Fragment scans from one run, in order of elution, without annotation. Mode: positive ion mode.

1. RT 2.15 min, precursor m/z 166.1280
94.0680=1000 108.0844=797 122.1000=577 80.0534=379 152.0663=304 93.0589=291 164.0647=249 96.0841=233 77.0417=218 95.0743=167 115.0577=156 127.0583=132 139.0563=123 81.0611=115 123.1080=114 128.0661=113 153.0730=108 79.0564=103 107.0760=93 163.0584=88 151.0575=81 124.1130=66 141.0713=66 83.9307=60 91.0546=55 109.0896=54 92.0527=48 154.0837=35 89.0446=31 106.0707=31 117.0598=28 132.0784=28 140.0549=28 65.0397=26 126.0551=25 113.0417=23

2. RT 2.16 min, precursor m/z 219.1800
203.1472=1000 91.0562=999 105.0735=973 133.1062=795 119.0896=665 145.1054=403 165.0751=349 115.0603=316 121.1057=272 130.0806=267 77.0421=265 129.0720=253 117.0739=246 131.0918=243 107.0886=216 93.0690=212 219.1804=206 152.0647=193 175.1511=184 127.0593=182 178.0807=179 103.0574=171 161.1011=168 108.0885=162 141.0703=162 106.0807=154 173.0992=145 137.1256=141 147.1204=141 146.0767=140 191.0886=137 202.0816=136 134.1111=135 180.1449=133 120.0952=132 122.1003=127

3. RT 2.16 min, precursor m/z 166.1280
94.0684=1000 108.0842=758 122.0996=551 80.0537=299 93.0613=238 152.0658=205 115.0578=199 79.0573=155 95.0736=143 96.0816=135 109.0859=134 164.0644=132 77.0421=130 139.0599=119 163.0604=118 123.1065=100 127.0551=89 151.0567=77 108.1043=73 153.0704=69 128.0650=68 81.0736=65 107.0766=64 81.0569=60 117.0628=58 78.0411=52 89.0430=52 92.0519=51 129.0734=47 83.9340=47 81.1010=39 124.1156=37 118.0696=36 106.0664=35 91.0562=29 150.0531=28

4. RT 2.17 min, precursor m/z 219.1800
203.1481=1000 105.0734=751 91.0577=705 119.0899=677 133.1057=593 145.1049=520 121.1055=465 115.0574=291 131.0895=289 93.0736=284 77.0452=281 219.1797=268 107.0878=266 79.0572=230 128.0658=213 173.1012=206 130.0806=202 141.0739=187 108.0837=183 129.0744=179 103.0575=170 161.0997=167 155.0921=163 118.0778=163 143.0885=158 165.0750=156 147.1211=152 117.0731=138 161.1390=125 188.1255=125 170.1128=124 187.1158=124 202.0823=119 106.0738=115 204.1499=112 120.0977=104

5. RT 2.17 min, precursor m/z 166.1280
94.0681=1000 108.0842=605 80.0526=384 122.0995=379 95.0747=204 123.1075=178 152.0677=161 93.0621=150 106.0673=138 79.0572=128 164.0660=128 96.0837=122 81.0617=122 107.0759=111 77.0425=107 115.0547=102 127.0577=86 163.0585=79 139.0564=72 128.0622=70 109.0864=70 132.0847=69 117.0612=66 80.0657=65 92.0520=60 153.0730=58 78.0369=58 91.0582=58 151.0589=51 81.0714=50 140.0565=49 105.0726=47 126.0505=42 120.0835=32 141.0727=25 118.0699=24

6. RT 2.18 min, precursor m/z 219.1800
203.1491=1000 119.0884=628 105.0742=573 145.1056=517 121.1050=426 91.0565=393 133.1039=355 117.0747=337 115.0581=295 173.1014=283 131.0878=272 219.1791=258 187.1183=230 129.0735=218 143.0881=182 147.1199=154 116.0633=146 118.0768=146 161.1015=143 178.0809=137 170.1096=134 141.0720=128 108.0856=123 161.1384=120 107.0903=115 204.1487=112 145.0694=108 147.0849=106 136.1180=106 130.0827=105 146.0774=100 174.0988=87 135.1207=85 120.0911=79 142.0813=79 103.0578=77

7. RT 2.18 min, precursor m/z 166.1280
94.0686=1000 108.0841=783 122.1006=419 80.0532=367 93.0600=253 95.0745=176 81.0596=158 79.0570=115 96.0826=109 164.0656=90 77.0412=88 151.0582=76 109.0892=76 123.1034=70 106.0669=68 139.0579=54 128.0650=48 152.0671=48 115.0581=47 97.0886=44 107.0806=39 91.0584=36 140.0570=36 78.0398=29 118.0682=29 153.0716=28 132.0830=25 105.0723=23 133.0958=21

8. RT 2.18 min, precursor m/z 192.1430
134.1005=1000 120.0844=694 106.0684=331 121.0911=228 107.0775=152 122.0996=139 91.0569=123 148.1163=109 118.0680=100 119.0757=85 135.1035=84 149.1230=72 158.1019=64 94.0682=57 77.0430=51 108.0853=45 132.0856=40 144.0839=40 115.0562=39 165.0766=32 159.1065=28 105.0723=27 117.0748=24 133.0924=22 79.0588=21

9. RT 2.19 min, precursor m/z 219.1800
203.1486=1000 119.0893=742 91.0580=692 133.1051=673 105.0737=623 145.1036=448 121.1039=412 115.0581=315 117.0739=279 79.0562=271 131.0869=246 128.0634=198 77.0412=192 93.0728=188 130.0807=187 161.1010=168 170.1132=168 219.1787=165 155.0899=142 147.0840=140 187.1189=133 161.1327=133 156.0954=132 129.0763=130 103.0594=115 107.0926=113 141.0737=112 189.1303=110 108.0841=106 146.1122=106 173.1028=99 143.0888=94 174.1085=80 159.0855=79 136.1155=78 107.0842=77

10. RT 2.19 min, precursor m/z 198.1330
91.0557=1000 128.0643=453 138.9566=374 121.0795=228 154.0719=226 156.0840=211 115.0560=191 92.0609=144 117.0760=143 129.0754=132 185.1165=118 94.0666=109 165.0763=107 130.0692=104 107.0572=101 77.0419=94 127.0562=93 131.0857=93 141.0690=91 141.0608=89 155.0695=88 122.0864=79 152.0644=78 155.0975=78 170.0966=78 167.0761=73 166.0780=72 169.1038=69 183.0701=68 184.1035=67 129.0632=67 172.1175=65 80.0547=62 184.1146=62 126.9896=60 159.0900=57

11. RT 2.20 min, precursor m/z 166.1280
94.0682=1000 108.0842=844 122.0992=443 80.0532=327 95.0742=214 93.0596=175 79.0574=152 96.0842=131 81.0597=94 123.1071=85 109.0890=64 77.0420=57 115.0569=52 91.0580=48 107.0747=47 92.0517=45 81.0738=44 132.0833=43 118.0707=29 106.0683=24 163.0582=23 164.0645=22

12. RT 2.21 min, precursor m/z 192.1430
134.1004=1000 120.0842=744 106.0687=392 121.0900=225 107.0760=193 148.1157=137 118.0689=115 122.0989=113 91.0571=108 135.1045=86 119.0764=85 132.0857=68 108.0832=58 94.0673=58 77.0419=54 159.1079=46 158.1004=43 149.1227=37 92.0532=36 144.0865=31 93.0746=29 105.0722=28 93.0602=28 133.0902=27 115.0572=27 117.0735=26 79.0568=26

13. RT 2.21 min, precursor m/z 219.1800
119.0896=1000 203.1467=889 121.1030=838 133.1025=826 105.0730=751 91.0579=698 219.1789=431 107.0893=354 79.0571=325 178.0781=325 187.1182=325 128.0667=298 103.0589=290 143.0904=288 127.0572=273 115.0573=272 93.0744=267 147.0859=267 144.0856=232 147.1241=230 155.0898=219 120.0887=215 129.0686=197 174.1063=197 132.0869=190 81.0698=186 136.1131=176 136.8580=170 142.0814=170 159.1183=170 161.0993=168 131.0934=161 131.0765=157 203.1576=152 153.0717=151 162.1370=151

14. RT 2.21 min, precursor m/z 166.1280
94.0683=1000 108.0844=770 122.1002=429 80.0531=281 93.0608=168 95.0746=141 96.0835=125 81.0608=118 123.1065=105 79.0567=86 109.0876=77 77.0431=73 107.0774=42 164.0666=35 92.0533=34 91.0579=32 106.0694=29 132.0857=23

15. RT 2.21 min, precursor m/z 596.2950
407.2259=1000 212.0573=469 408.2314=127 363.1974=122 182.1185=104 171.0828=49 217.1252=49 112.0391=49 91.0582=46 119.0890=45 389.2136=44 131.0895=41 147.0876=41 145.1072=40 409.2386=39 108.0871=38 183.1189=37 136.1176=36 182.1300=35 155.0874=33 157.0995=31 241.1655=31 423.2197=31 70.0691=30 167.0941=29 192.1040=29 185.1017=28 266.1276=27 171.1246=27 172.1190=27 170.1134=26 195.1245=26 243.1064=26 209.1333=26 176.1107=25 159.0895=25

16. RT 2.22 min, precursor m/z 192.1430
134.1003=1000 120.0842=812 106.0692=382 121.0908=225 107.0776=202 119.0765=133 118.0687=132 122.0991=125 148.1168=122 91.0579=100 135.1042=75 108.0827=54 77.0418=54 132.0859=52 149.1214=52 79.0592=49 159.1048=43 94.0686=42 92.0544=36 93.0728=33 133.0931=33 158.1009=32 115.0563=28 144.0863=26 117.0723=25

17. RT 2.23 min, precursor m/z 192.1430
134.1003=1000 120.0841=842 106.0686=344 121.0912=254 107.0769=242 119.0752=125 148.1158=119 91.0573=111 135.1035=102 122.0986=96 132.0827=96 118.0688=96 108.0845=75 94.0688=69 158.0998=68 77.0408=67 159.1077=41 115.0575=38 149.1237=36 92.0572=34 105.0718=33 117.0731=30 133.0936=27 79.0567=27 80.0548=26 93.0729=26 144.0822=24 93.0608=24

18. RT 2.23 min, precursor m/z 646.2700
156.1430=1000 515.2098=384 390.0818=355 112.1148=172 154.1277=137 430.1151=133 84.0830=132 110.1001=127 138.1320=116 497.1952=111 516.2127=99 392.0835=87 140.1120=65 157.1485=60 348.0383=59 152.1131=58 499.2100=55 432.1457=55 305.9880=51 420.1400=50 431.1150=46 602.2760=46 498.1869=44 406.1087=44 241.1326=43 418.1535=42 517.2062=42 391.0752=41 323.0657=39 455.1421=38 192.0919=37 604.3100=36 517.1114=35 586.2644=29 113.1213=27 105.0716=27

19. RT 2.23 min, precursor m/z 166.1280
94.0682=1000 108.0844=752 122.1000=402 80.0528=303 93.0599=167 95.0747=148 96.0836=138 123.1055=120 79.0572=117 81.0611=94 107.0773=89 77.0413=62 92.0537=43 109.0892=39 124.1153=28 91.0563=25 78.0392=24 132.0832=24

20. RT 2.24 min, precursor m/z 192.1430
134.1004=1000 120.0840=706 106.0688=308 121.0904=218 107.0757=163 122.0997=122 91.0579=119 119.0765=113 148.1168=107 118.0684=98 135.1040=68 117.0703=64 77.0415=62 108.0840=57 94.0685=55 132.0820=51 115.0576=46 149.1212=44 158.1008=41 92.0559=38 79.0557=37 159.1089=34 93.0743=30 133.0928=29 144.0859=27 105.0727=25 165.0730=23 107.0905=22 93.0583=21 80.0542=21

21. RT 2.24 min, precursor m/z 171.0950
103.0588=1000 77.0404=747 128.0646=674 115.0562=608 104.0534=544 130.0708=535 158.1023=534 171.0952=512 155.0661=415 169.0850=398 154.0689=330 127.0531=305 117.0595=290 129.0690=280 116.0630=245 157.0891=229 102.0426=222 144.0826=222 91.0575=220 143.0777=220 142.0653=209 98.9875=201 104.0450=190 158.0905=166 66.0382=151 116.0547=137 156.0710=124 105.0512=116 116.0472=112 131.0816=112 102.0317=110 152.0675=106 89.0416=102 89.9424=102 141.0767=102 102.0528=99

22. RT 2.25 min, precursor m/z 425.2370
425.2392=1000 259.1006=464 149.0635=75 260.1077=71 407.2290=68 305.0838=51 313.1850=46 91.0570=39 95.0881=33 246.1277=30 157.1078=30 408.2354=28 245.1315=27 231.1426=25 163.0420=24 224.1071=24 156.1393=23 105.0334=22 237.0086=22 231.0992=21 159.1028=21 158.0986=20 237.0216=17 237.1164=17 285.1680=17 107.0867=17 167.0899=17 340.1997=17 323.0908=16 138.0051=16 389.2207=16 79.0566=16 178.0779=15 364.1733=15 160.1158=15 203.1236=14

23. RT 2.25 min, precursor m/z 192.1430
134.1002=1000 120.0843=762 106.0697=320 121.0909=240 107.0759=199 148.1169=167 122.1000=112 135.1042=102 118.0679=90 108.0833=86 91.0568=84 159.1091=69 149.1224=64 119.0766=62 158.1019=56 105.0746=51 94.0703=48 132.0829=47 107.0893=46 165.0768=46 79.0566=45 77.0410=42 133.0925=36 144.0852=32 152.0670=28 92.0552=28 115.0578=27 190.0797=25 117.0751=25 178.0844=24 189.0790=23 95.0756=21 104.0538=21 117.0585=20

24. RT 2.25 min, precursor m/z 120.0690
106.0710=1000 94.0674=978 91.0556=514 77.0426=425 92.0546=355 93.0605=296 107.0758=244 108.0847=240 103.0594=214 65.0420=170 78.0383=157 109.0920=142 79.0533=115 80.0509=109 67.0570=78 96.0717=76 77.0758=72 79.0404=65 67.0407=57 78.0483=55 107.0602=52 52.0294=50 81.0619=48 117.0573=48

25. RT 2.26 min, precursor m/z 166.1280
94.0686=1000 108.0842=948 122.1001=466 80.0533=362 93.0603=230 95.0744=158 152.0662=141 96.0847=134 79.0571=123 123.1060=122 81.0598=104 115.0556=76 164.0661=75 77.0413=72 106.0704=69 109.0882=52 78.0378=51 92.0535=50 107.0791=49 153.0732=49 139.0599=44 141.0733=32 127.0577=30 163.0582=29 132.0852=23 124.1175=21 81.0760=21 117.0591=21 151.0594=20

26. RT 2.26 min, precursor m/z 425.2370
425.2369=1000 259.1006=419 407.2282=87 245.1188=75 260.1017=65 246.1253=47 149.0615=42 305.0861=37 408.2283=33 143.0906=27 313.1935=25 147.0437=25 177.0930=24 163.0423=23 213.0913=20 217.1304=19 180.9896=19 389.2232=18 150.0655=18 204.0630=18 313.1761=17 241.0921=16 259.1403=16 117.0719=16 81.0712=16 158.1044=15 218.1264=15 106.0685=15 95.0847=15 178.1269=13 91.0592=12 148.1172=12 232.1110=12 364.2440=12 112.0801=12 136.0623=11

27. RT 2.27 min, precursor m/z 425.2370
425.2348=1000 259.0994=501 407.2276=130 149.0612=54 260.1027=51 313.1814=46 246.1257=41 245.1176=38 217.1225=37 408.2298=33 213.0984=26 389.2160=26 163.0737=25 241.0870=23 259.1372=22 364.2409=22 163.0403=19 305.0864=18 164.0863=18 147.0428=15 257.1220=13 150.0658=13 156.1455=12 219.1158=12 371.2000=12 214.1742=12 143.0906=12 167.0851=12 145.1063=11 122.0565=10 294.1395=10 196.1156=10

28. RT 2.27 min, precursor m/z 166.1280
94.0681=1000 108.0844=763 122.1004=414 80.0534=269 152.0670=208 93.0604=172 115.0580=163 79.0574=145 95.0765=139 164.0662=137 96.0837=109 139.0573=104 81.0593=102 123.1065=94 127.0573=82 163.0596=78 153.0732=76 77.0423=72 151.0567=70 141.0733=64 109.0895=62 132.0856=51 128.0654=48 126.0490=43 107.0749=41 78.0403=40 91.0593=37 106.0695=30 102.0506=29 105.0703=26 140.0612=24 92.0535=24 116.0579=24 82.0670=23 124.1134=22

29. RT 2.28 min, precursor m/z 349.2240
167.0893=1000 155.0895=851 129.0729=828 141.0734=776 153.0739=676 181.1057=676 91.0574=637 128.0651=592 165.0741=534 179.0892=523 169.1051=481 105.0737=408 166.0806=362 193.1043=334 143.0889=317 207.1216=316 115.0572=310 154.0811=303 117.0737=297 142.0800=286 209.1362=271 131.0892=257 168.0970=254 183.1216=251 195.1223=248 157.1048=234 182.1119=232 178.0827=224 152.0663=221 180.0981=214 156.0946=191 170.1092=190 205.1056=186 219.1220=183 191.0890=171 223.1526=170

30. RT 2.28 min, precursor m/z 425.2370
425.2377=1000 259.1014=518 407.2228=116 149.0594=60 217.1256=49 260.1060=40 246.1315=38 389.2159=37 245.1230=29 131.0862=28 313.1825=25 163.0414=25 163.0783=23 408.2323=22 129.0705=21 141.0771=20 314.1928=19 305.0797=18 108.0826=17 155.0890=17 190.0918=17 107.0899=15 115.0583=14 311.1712=14 199.1117=14 169.1073=13 105.0717=12 259.1427=12 120.0780=12 150.0692=12 143.0896=12 128.0630=11 213.0931=11 156.0982=11 95.0880=11 107.0557=11

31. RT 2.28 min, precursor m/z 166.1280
94.0678=1000 108.0843=915 152.0661=576 122.1003=433 115.0576=340 80.0530=287 164.0669=278 153.0741=242 96.0841=211 141.0744=192 93.0609=187 95.0744=187 127.0578=164 139.0582=157 81.0611=143 79.0575=138 123.1056=120 151.0594=116 91.0576=110 128.0658=108 163.0581=91 140.0575=82 77.0410=74 107.0790=62 109.0889=52 154.0810=49 80.0684=48 106.0674=47 92.0555=42 126.0523=39 78.0375=35 150.0555=33 132.0881=28 89.0426=25 124.1159=24 116.0605=22

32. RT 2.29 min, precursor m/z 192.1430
134.1005=1000 120.0842=744 106.0686=336 107.0762=255 165.0758=243 121.0913=232 152.0662=203 122.1002=170 119.0757=149 151.0572=136 148.1172=131 118.0692=119 135.1046=106 189.0737=104 178.0836=102 150.0480=82 77.0427=71 132.0849=70 91.0577=64 108.0809=62 94.0699=52 149.1222=50 179.0897=49 190.0778=47 158.1017=46 117.0601=44 80.0510=41 159.1069=39 115.0575=38 105.0740=37 93.0747=37 164.0664=34 153.0750=34 133.0927=33 92.0539=31 79.0576=30

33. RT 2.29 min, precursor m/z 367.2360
91.0576=1000 129.0734=910 105.0734=608 131.0891=547 117.0734=545 155.0896=530 128.0659=528 167.0893=502 141.0738=475 143.0895=445 115.0578=360 169.1047=308 165.0745=302 181.1054=301 157.1050=292 145.1051=260 142.0807=251 153.0733=245 79.0574=234 179.0894=204 166.0816=187 77.0420=185 183.1212=182 103.0575=174 93.0726=168 195.1219=160 154.0807=159 171.1207=154 119.0885=152 130.0791=149 168.0963=146 207.1220=130 95.0882=126 193.1065=117 156.0963=116 133.0689=115

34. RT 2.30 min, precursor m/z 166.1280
152.0669=1000 94.0686=978 108.0844=885 164.0659=561 115.0581=515 122.1001=435 141.0733=395 127.0579=378 153.0733=346 163.0580=329 80.0530=315 139.0585=270 128.0649=241 93.0624=232 151.0575=204 96.0835=142 123.1056=141 109.0871=122 126.0497=121 154.0778=118 79.0567=115 81.0598=84 95.0687=82 106.0692=77 102.0496=68 107.0784=68 142.0800=52 78.0374=49 89.0409=49 140.0546=47 80.0667=47 116.0603=47 92.0497=40 91.0618=36 95.0797=35 121.0803=34

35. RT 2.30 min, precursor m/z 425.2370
425.2386=1000 259.1007=550 407.2282=122 155.0844=76 149.0629=70 260.1057=67 246.1266=55 313.1803=49 259.1377=42 163.0384=41 245.1228=40 408.2264=39 117.0727=32 389.2148=31 129.0724=29 314.1901=26 91.0559=26 217.1285=24 131.0877=21 231.1036=20 163.0757=19 181.1091=17 93.0749=17 143.0908=17 79.0589=16 128.0652=16 257.1227=15 219.1096=14 135.0443=13 105.0733=13 184.1143=13 81.0723=13 261.1006=12 167.0872=12 130.0825=12 189.0935=12

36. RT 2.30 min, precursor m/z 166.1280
152.0665=1000 94.0684=960 115.0579=879 164.0649=763 108.0843=706 139.0592=498 122.1004=446 141.0734=437 153.0704=377 127.0567=355 151.0575=341 80.0524=317 163.0591=267 128.0661=254 77.0418=169 81.0611=158 96.0837=153 95.0743=138 150.0516=128 93.0598=117 107.0768=116 123.1079=109 91.0569=106 79.0567=95 109.0871=90 89.0403=82 140.0643=82 129.0733=80 106.0707=71 126.0488=71 154.0800=63 92.0534=60 101.0441=53 78.0375=52 116.0627=48 155.0876=44

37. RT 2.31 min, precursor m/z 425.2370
425.2363=1000 259.1001=468 407.2289=124 149.0605=62 245.1200=60 260.1027=54 246.1252=52 217.1237=42 213.0956=34 313.1812=28 389.2154=28 163.0405=22 259.1385=21 408.2404=19 143.0894=19 203.1089=18 231.1037=18 136.0794=16 117.0742=16 257.1240=16 128.0652=15 177.0929=14 241.0893=13 147.0453=12 188.1160=12 200.1472=12 274.1592=12 148.0523=11 363.2393=11 130.0620=11 155.0892=11 224.1402=11 131.0887=10 381.2188=10 198.1301=10 261.1670=10

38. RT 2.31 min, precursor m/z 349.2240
167.0897=1000 155.0895=834 129.0732=761 141.0741=758 181.1057=700 91.0573=571 128.0658=566 165.0743=552 153.0741=496 179.0901=489 169.1059=459 195.1220=386 166.0807=380 143.0897=345 105.0725=343 193.1047=307 115.0580=278 207.1218=270 131.0895=264 154.0815=255 209.1384=249 183.1218=244 142.0800=233 117.0727=231 168.0959=216 180.0970=211 223.1515=203 205.1060=192 182.1110=183 156.0957=174 178.0829=171 191.0901=161 157.1050=158 79.0584=155 152.0665=152 219.1225=130

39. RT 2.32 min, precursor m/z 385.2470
129.0731=1000 91.0576=781 131.0891=763 117.0732=756 115.0579=390 128.0652=388 155.0899=378 97.1046=371 141.0738=357 143.0897=342 105.0737=312 167.0892=286 157.1047=279 181.1057=205 165.0746=197 169.1061=195 81.0725=190 79.0569=186 145.1053=180 93.0729=179 171.1204=175 142.0815=166 153.0735=154 154.0800=146 166.0825=131 119.0901=127 116.0647=125 77.0418=114 130.0796=110 156.0943=109 145.0692=109 179.0886=108 107.0522=108 95.0891=96 127.0580=90 95.0526=89

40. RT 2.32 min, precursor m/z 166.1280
94.0682=1000 152.0666=794 108.0842=638 115.0585=630 164.0651=528 80.0531=439 122.1010=357 153.0730=326 141.0738=320 163.0579=317 151.0577=261 127.0571=257 128.0665=246 139.0579=237 154.0785=223 95.0738=192 93.0605=180 123.1023=141 96.0852=136 79.0573=107 77.0410=103 81.0606=103 92.0516=80 109.0854=71 150.0491=63 116.0640=60 89.0406=56 107.0730=50 106.0684=50 132.0814=49 91.0594=48 140.0641=48 126.0491=39 121.0895=32 117.0603=31 82.0703=29
